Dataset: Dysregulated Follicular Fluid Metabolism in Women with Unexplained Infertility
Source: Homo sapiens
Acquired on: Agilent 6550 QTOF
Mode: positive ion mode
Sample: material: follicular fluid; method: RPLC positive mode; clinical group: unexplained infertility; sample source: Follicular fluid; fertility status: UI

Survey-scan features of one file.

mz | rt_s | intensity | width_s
183.062 | 71 | 2.3e3 | 33
252.084 | 71 | 2.2e3 | 12
184.058 | 71 | 1.9e3 | 17
179.030 | 71 | 1.8e3 | 17
193.045 | 71 | 1.7e3 | 25
250.068 | 71 | 1.6e3 | 21
288.104 | 71 | 1.3e3 | 17
130.049 | 76 | 1.3e4 | 17
202.107 | 76 | 1.1e4 | 17
144.076 | 76 | 1.1e4 | 13
204.097 | 76 | 1.0e4 | 13
126.055 | 76 | 9.4e3 | 28
175.117 | 76 | 9.1e3 | 13
168.065 | 76 | 8.1e3 | 56
131.118 | 76 | 5.9e3 | 12
274.128 | 76 | 5.4e3 | 17
195.062 | 76 | 4.1e3 | 17
212.092 | 76 | 3.7e3 | 22
104.070 | 76 | 3.0e3 | 24
209.077 | 76 | 2.9e3 | 24
228.087 | 76 | 2.8e3 | 22
272.112 | 76 | 2.2e3 | 21
140.985 | 76 | 1.2e3 | 24
190.046 | 76 | 1.0e3 | 21
188.069 | 80 | 1.2e4 | 17
258.132 | 80 | 8.5e3 | 33
164.127 | 80 | 6.6e3 | 12
200.091 | 80 | 6.0e3 | 30
253.003 | 80 | 1.1e3 | 35
125.022 | 80 | 9.7e2 | 27
162.074 | 84 | 1.4e4 | 15
136.047 | 84 | 1.2e4 | 20
124.039 | 84 | 5.9e3 | 17
106.085 | 84 | 4.7e3 | 20
152.022 | 84 | 3.6e3 | 15
215.138 | 84 | 2.8e3 | 21
294.152 | 84 | 2.2e3 | 17
133.104 | 84 | 2.0e3 | 18
141.089 | 84 | 2.0e3 | 17
194.963 | 84 | 2.0e3 | 25
